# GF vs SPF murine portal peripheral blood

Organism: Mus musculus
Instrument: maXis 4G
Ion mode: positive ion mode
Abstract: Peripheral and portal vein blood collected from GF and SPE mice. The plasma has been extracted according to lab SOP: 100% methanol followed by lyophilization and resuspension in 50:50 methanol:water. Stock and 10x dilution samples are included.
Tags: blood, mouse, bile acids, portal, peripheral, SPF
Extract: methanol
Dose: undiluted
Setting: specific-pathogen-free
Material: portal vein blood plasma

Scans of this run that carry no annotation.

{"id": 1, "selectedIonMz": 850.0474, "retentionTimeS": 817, "mzs": [807.9996, 850.0544, 809.0023, 245.9381, 299.9295, 675.9930, 248.9158, 735.9816, 693.9954, 228.9096, 758.5995, 391.9399, 706.3907, 151.9352], "intensities": [100, 21, 12, 9, 6, 5, 4, 4, 4, 4, 4, 4, 4, 3]}

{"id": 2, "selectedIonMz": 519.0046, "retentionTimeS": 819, "mzs": [507.4942, 498.4932, 451.4923, 95.0095, 482.2173, 481.4901, 386.4747, 514.2983, 428.7928, 184.8830, 214.9221, 470.7331, 238.9515, 460.7775], "intensities": [100, 62, 25, 18, 17, 15, 15, 15, 14, 14, 14, 14, 13, 13]}

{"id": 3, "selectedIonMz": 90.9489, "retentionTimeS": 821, "mzs": [88.0055, 88.0235, 87.0050, 79.0015, 86.0183, 79.0203, 89.0039, 86.0360, 74.9759, 88.0521, 90.9485], "intensities": [100, 79, 76, 25, 23, 23, 14, 7, 7, 6, 6]}

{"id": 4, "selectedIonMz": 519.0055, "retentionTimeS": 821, "mzs": [507.4918, 498.4955, 451.4913, 297.7901, 487.4901, 476.2885, 382.3454, 451.9862, 236.8157, 403.8454, 323.9111, 379.8375, 421.2896, 429.5233], "intensities": [100, 38, 25, 22, 22, 21, 20, 19, 19, 19, 18, 18, 18, 18]}

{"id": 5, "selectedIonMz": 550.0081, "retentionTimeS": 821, "mzs": [526.9904, 115.9607, 133.9711, 527.4965, 527.9916, 528.9913, 536.9935, 538.4977, 525.9967, 470.9810, 537.4997, 113.9626, 526.4893, 247.9288], "intensities": [100, 34, 30, 27, 14, 9, 9, 9, 8, 8, 8, 8, 7, 7]}

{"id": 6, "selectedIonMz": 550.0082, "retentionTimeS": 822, "mzs": [526.9942, 133.9703, 527.4937, 115.9597, 536.9943, 528.0023, 113.9634, 528.9941, 537.9974, 537.4922, 539.4999, 525.9918, 547.0274, 151.9906], "intensities": [100, 39, 28, 27, 20, 15, 14, 12, 11, 9, 9, 9, 7, 6]}

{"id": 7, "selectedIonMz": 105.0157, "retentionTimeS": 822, "mzs": [92.0114, 90.0187, 100.9898, 81.9461, 102.0315, 93.0248, 98.0072, 79.0172, 80.0490, 99.0246, 88.0218], "intensities": [100, 79, 60, 51, 51, 44, 42, 41, 41, 35, 14]}

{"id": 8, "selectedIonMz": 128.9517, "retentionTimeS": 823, "mzs": [128.9512, 118.9679, 100.9915, 118.9436, 119.0112, 126.0372, 106.0233, 106.9809, 117.0400, 105.0155, 107.9480, 124.9777, 98.0127, 118.0342], "intensities": [100, 15, 7, 7, 5, 4, 4, 3, 3, 3, 3, 3, 3, 2]}

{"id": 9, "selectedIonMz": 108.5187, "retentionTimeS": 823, "mzs": [87.0048, 96.0109, 78.0002, 86.0076, 82.9990, 105.0147, 98.0159, 95.0108, 99.9504, 77.0027, 94.0156, 89.0113, 107.0176, 85.0105], "intensities": [100, 41, 32, 15, 6, 5, 4, 4, 4, 3, 3, 2, 2, 2]}

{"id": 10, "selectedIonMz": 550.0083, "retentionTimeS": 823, "mzs": [526.9906, 115.9612, 527.4919, 133.9725, 537.0031, 95.0105, 229.9219, 431.9503, 433.9411, 527.9992, 519.4962, 236.9587, 117.9599, 131.9728], "intensities": [100, 61, 40, 39, 26, 17, 16, 15, 11, 11, 10, 10, 9, 8]}

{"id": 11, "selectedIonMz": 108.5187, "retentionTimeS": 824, "mzs": [87.0054, 96.0101, 86.0079, 77.9995, 82.9972, 99.9491, 95.0154, 81.9378, 90.9496, 99.0154, 77.0025, 85.0067, 106.0347, 104.0389], "intensities": [100, 81, 22, 17, 8, 6, 5, 5, 5, 5, 4, 4, 3, 3]}

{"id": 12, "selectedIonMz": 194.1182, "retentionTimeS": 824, "mzs": [194.1165, 170.9462, 141.9718, 135.0422, 107.9608, 152.9333, 169.9952, 169.9593, 154.9354, 116.9656, 92.9518, 156.8898, 148.9911, 190.8956], "intensities": [100, 47, 40, 39, 35, 24, 23, 22, 22, 19, 19, 16, 15, 14]}

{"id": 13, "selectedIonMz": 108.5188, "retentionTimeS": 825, "mzs": [87.0053, 96.0108, 86.0077, 77.9990, 98.0142, 105.0158, 82.9962, 81.9373, 90.9488, 97.9916, 99.0160, 90.9052, 95.0097, 77.0035], "intensities": [100, 62, 20, 13, 11, 9, 5, 5, 3, 3, 3, 2, 2, 2]}

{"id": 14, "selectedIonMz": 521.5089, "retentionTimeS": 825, "mzs": [498.4909, 507.4974, 498.9889, 489.4958, 451.4888, 481.0605, 342.3224, 398.9503, 435.8534, 421.1598, 173.0142, 432.3184, 435.7744, 207.0127], "intensities": [100, 59, 32, 16, 14, 10, 10, 9, 9, 9, 9, 9, 9, 9]}

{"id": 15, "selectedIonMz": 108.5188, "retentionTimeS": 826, "mzs": [87.0053, 96.0101, 77.9996, 99.9481, 95.0122, 86.0071, 98.0135, 105.0157, 77.0018, 88.0050, 107.0168, 106.0121, 106.0374, 81.9428], "intensities": [100, 48, 19, 11, 10, 9, 7, 6, 4, 4, 3, 3, 2, 2]}

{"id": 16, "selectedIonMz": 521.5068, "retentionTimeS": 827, "mzs": [498.4893, 507.4952, 507.9992, 498.9947, 250.9081, 451.4929, 464.5473, 238.9709, 404.9230, 455.3080, 473.3631, 391.8687, 231.7910, 391.3226], "intensities": [100, 67, 27, 21, 18, 16, 14, 14, 13, 13, 13, 12, 12, 12]}

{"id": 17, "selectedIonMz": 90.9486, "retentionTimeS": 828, "mzs": [87.0049, 88.0235, 79.0196, 77.9979, 79.0002, 88.0054, 80.9949, 83.9997, 89.0018, 79.9985, 81.9409, 87.8731], "intensities": [100, 91, 71, 46, 43, 28, 24, 22, 22, 21, 12, 10]}

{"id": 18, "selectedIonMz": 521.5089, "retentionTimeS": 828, "mzs": [507.4941, 498.4903, 238.9609, 150.9699, 424.7964, 508.0054, 140.9172, 433.8625, 395.4805, 475.3420, 498.6581, 349.3591, 292.8897, 414.1040], "intensities": [100, 71, 20, 18, 18, 18, 17, 17, 16, 15, 14, 14, 13, 13]}

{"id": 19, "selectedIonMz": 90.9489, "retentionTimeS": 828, "mzs": [88.0060, 88.0238, 87.0049, 78.0003, 86.0196, 79.0000, 79.0201], "intensities": [100, 99, 95, 24, 24, 19, 6]}

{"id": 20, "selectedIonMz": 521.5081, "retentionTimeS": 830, "mzs": [507.4935, 498.4908, 498.9934, 516.5077, 507.9962, 451.4939, 229.9253, 458.8437, 299.9316, 434.3707, 442.8052, 499.5047, 395.8976, 413.3136], "intensities": [100, 35, 28, 22, 17, 17, 15, 14, 13, 13, 13, 13, 13, 12]}

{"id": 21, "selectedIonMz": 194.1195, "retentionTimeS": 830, "mzs": [194.1164, 170.9454, 135.0499, 164.9886, 170.9730, 172.9768, 170.0422, 107.9607, 133.9274, 154.9356, 154.9642, 133.9675, 152.9308, 169.0797], "intensities": [100, 29, 27, 27, 25, 21, 18, 17, 17, 16, 16, 16, 15, 15]}

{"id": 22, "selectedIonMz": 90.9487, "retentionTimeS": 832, "mzs": [88.0241, 79.0194, 87.0070, 88.0054, 79.0011, 86.0198, 77.9999], "intensities": [100, 47, 47, 37, 25, 14, 13]}

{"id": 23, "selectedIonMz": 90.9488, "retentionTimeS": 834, "mzs": [87.0043, 88.0241, 88.0055, 78.0007, 79.0231, 78.9974], "intensities": [100, 76, 72, 22, 14, 9]}

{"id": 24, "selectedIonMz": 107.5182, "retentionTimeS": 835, "mzs": [86.0076, 95.0122, 77.0035, 96.0104, 84.0133, 97.0280, 93.0202, 99.0069, 90.9051, 100.9901], "intensities": [100, 61, 29, 22, 16, 16, 14, 11, 5, 4]}

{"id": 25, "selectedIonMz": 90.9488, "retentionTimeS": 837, "mzs": [88.0250, 87.0054, 88.0052, 79.0218, 74.9778, 86.0185, 88.0462], "intensities": [100, 89, 59, 45, 31, 25, 9]}

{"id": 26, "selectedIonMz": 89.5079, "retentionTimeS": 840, "mzs": [87.0052, 78.0009, 88.0041], "intensities": [100, 14, 2]}

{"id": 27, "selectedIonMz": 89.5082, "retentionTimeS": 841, "mzs": [87.0053, 77.9998, 77.0048], "intensities": [100, 32, 3]}

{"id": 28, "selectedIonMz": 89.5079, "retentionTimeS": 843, "mzs": [87.0053, 77.9996, 81.9383, 82.9994], "intensities": [100, 16, 4, 3]}

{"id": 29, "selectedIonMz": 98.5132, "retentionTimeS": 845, "mzs": [87.0050, 96.0102, 77.9994, 82.9956, 97.0121, 76.0016, 88.0045], "intensities": [100, 80, 21, 4, 4, 2, 2]}

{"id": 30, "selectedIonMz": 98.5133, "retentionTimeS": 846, "mzs": [96.0102, 87.0055, 77.9995, 86.0062, 88.0061, 82.9977, 90.9497], "intensities": [100, 76, 17, 13, 9, 8, 3]}

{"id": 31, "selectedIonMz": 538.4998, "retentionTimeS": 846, "mzs": [507.4992, 498.4933, 385.8315, 250.9087, 501.7525, 164.8717, 334.7587, 316.8595, 356.3406, 493.4701, 308.8919, 365.8956, 226.9874, 479.3654], "intensities": [100, 30, 17, 15, 15, 15, 13, 13, 13, 13, 12, 12, 12, 12]}

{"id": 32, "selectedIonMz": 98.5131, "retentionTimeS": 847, "mzs": [87.0050, 96.0103, 82.9966, 97.0092, 78.0001, 88.0224], "intensities": [100, 64, 9, 8, 8, 2]}

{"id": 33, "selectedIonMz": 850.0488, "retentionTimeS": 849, "mzs": [808.0004, 809.0044, 850.0572, 175.9921, 248.9118, 431.9471, 563.9609, 810.0132, 675.9844, 236.9582, 695.9656, 334.9087, 339.9346, 682.3453], "intensities": [100, 26, 21, 8, 6, 6, 6, 6, 5, 4, 4, 4, 3, 3]}

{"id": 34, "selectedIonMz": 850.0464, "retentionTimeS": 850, "mzs": [807.9996, 809.0029, 850.0507, 563.9659, 675.9784, 245.9399, 167.9384, 317.9408, 320.9181, 451.9549, 155.0015, 359.9417, 655.9765, 243.9446], "intensities": [100, 21, 14, 7, 6, 6, 4, 3, 3, 3, 3, 3, 3, 3]}

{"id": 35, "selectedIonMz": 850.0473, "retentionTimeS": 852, "mzs": [808.0007, 809.0056, 850.0541, 227.9255, 675.9860, 248.9182, 164.9610, 431.9464, 809.9901, 563.9653, 451.9578, 169.9531, 318.9479, 245.9367], "intensities": [100, 20, 17, 10, 9, 8, 6, 6, 5, 5, 4, 4, 4, 4]}

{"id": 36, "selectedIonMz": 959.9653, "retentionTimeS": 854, "mzs": [957.9886, 959.9733, 922.0170, 586.8076, 625.3259, 660.3565, 806.4330, 425.4189, 321.9329, 868.5643, 282.9193, 175.9399, 395.9956, 695.9564], "intensities": [100, 42, 32, 20, 19, 19, 19, 17, 17, 17, 16, 15, 15, 15]}

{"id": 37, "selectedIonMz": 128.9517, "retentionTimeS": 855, "mzs": [128.9512, 89.9416, 110.9746, 97.0090, 100.9907, 118.9495, 86.0212, 125.0017, 114.9707], "intensities": [100, 22, 20, 16, 15, 13, 12, 11, 10]}

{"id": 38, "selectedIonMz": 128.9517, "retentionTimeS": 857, "mzs": [128.9518, 119.0160, 110.9779, 118.0078, 100.9905, 111.0440, 107.9517, 118.9477, 111.0844, 106.9638, 118.9676, 115.9427], "intensities": [100, 19, 17, 11, 7, 7, 7, 7, 6, 6, 5, 5]}

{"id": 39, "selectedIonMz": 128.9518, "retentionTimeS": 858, "mzs": [128.9512, 86.0071, 111.0469, 119.0065, 101.0619, 118.9406, 104.0311, 113.9666, 78.9993, 86.9607, 118.9650, 89.9377], "intensities": [100, 17, 16, 15, 14, 13, 12, 10, 10, 9, 8, 4]}

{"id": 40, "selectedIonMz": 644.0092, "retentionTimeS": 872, "mzs": [485.8615, 547.3838, 565.2469, 210.9591, 505.4063, 518.5054, 421.8316, 601.6646, 397.9023, 204.8905, 320.8846, 367.8800, 540.3785, 585.7637], "intensities": [100, 96, 89, 87, 84, 77, 73, 70, 68, 63, 63, 63, 63, 63]}

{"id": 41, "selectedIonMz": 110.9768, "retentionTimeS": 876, "mzs": [87.0052, 96.0100, 88.0242, 99.0141, 78.0001, 97.0305, 97.0114, 105.0159, 88.0056, 82.9979, 108.0205, 79.0198, 106.0147, 78.9995], "intensities": [100, 91, 22, 21, 15, 15, 8, 7, 6, 4, 4, 3, 3, 3]}

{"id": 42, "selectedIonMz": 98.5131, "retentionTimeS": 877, "mzs": [87.0043, 96.0100, 88.0234, 82.9969, 79.0175, 90.9486], "intensities": [100, 53, 14, 13, 8, 6]}

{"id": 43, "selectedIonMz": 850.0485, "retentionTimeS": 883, "mzs": [807.9999, 850.0530, 809.0010, 319.9339, 299.9273, 675.9970, 227.9239, 675.9539, 693.9910, 523.9542, 368.9789, 676.9696, 810.0021, 228.9104], "intensities": [100, 15, 15, 10, 8, 7, 7, 6, 5, 5, 5, 5, 5, 5]}

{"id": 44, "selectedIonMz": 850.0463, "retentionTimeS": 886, "mzs": [807.9968, 809.0022, 850.0418, 227.9217, 299.9247, 675.9835, 696.9911, 175.9879, 431.9422, 358.7795, 637.7996, 481.9444, 697.7265, 775.5638], "intensities": [100, 28, 25, 9, 7, 6, 6, 5, 5, 4, 4, 4, 4, 4]}

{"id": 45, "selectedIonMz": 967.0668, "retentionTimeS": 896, "mzs": [922.0134, 923.0187, 922.9940, 677.9772, 453.9392, 321.9279, 801.7475, 531.7278, 923.0670, 316.9724, 721.7896, 452.9412, 167.9360, 331.9843], "intensities": [100, 12, 10, 9, 8, 8, 8, 6, 6, 6, 6, 5, 5, 5]}

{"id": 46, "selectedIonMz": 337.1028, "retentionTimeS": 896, "mzs": [337.1031, 272.8869, 243.8949, 287.1938, 295.1973, 232.9437, 197.9112, 206.9566, 293.9442, 149.9736, 168.9170, 268.8451, 180.9039, 266.9403], "intensities": [100, 14, 12, 11, 11, 10, 10, 10, 10, 9, 9, 7, 6, 6]}

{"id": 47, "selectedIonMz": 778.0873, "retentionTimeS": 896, "mzs": [693.9868, 736.0448, 737.0489, 694.9949, 295.8681, 451.0908, 508.3444, 363.8072, 302.9711, 406.8354, 115.0534, 509.8091, 644.8254, 225.9358], "intensities": [100, 47, 37, 35, 34, 34, 33, 23, 22, 21, 19, 19, 19, 19]}

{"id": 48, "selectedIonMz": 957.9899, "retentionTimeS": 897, "mzs": [957.9874, 825.9790, 693.9512, 822.1185, 357.9160, 713.9493, 826.4381, 454.9378, 433.9416, 579.9431, 250.9115, 937.9995, 591.1439, 272.9403], "intensities": [100, 22, 17, 15, 15, 15, 13, 10, 10, 10, 9, 9, 9, 8]}

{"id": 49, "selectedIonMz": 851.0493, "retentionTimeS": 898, "mzs": [808.0060, 851.0375, 675.9922, 809.0022, 175.9859, 451.9544, 693.9916, 391.9356, 523.9581, 324.9276, 173.9938, 337.9421, 348.9706, 552.0126], "intensities": [100, 11, 10, 8, 7, 6, 6, 5, 5, 5, 5, 4, 4, 4]}

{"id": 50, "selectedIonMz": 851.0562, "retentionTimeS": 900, "mzs": [808.0003, 809.0081, 851.0552, 675.9843, 563.9763, 245.9350, 319.9304, 451.9431, 175.9868, 411.9455, 209.9544, 810.0021, 677.9933, 541.9636], "intensities": [100, 26, 24, 18, 13, 12, 9, 8, 8, 6, 6, 6, 5, 5]}
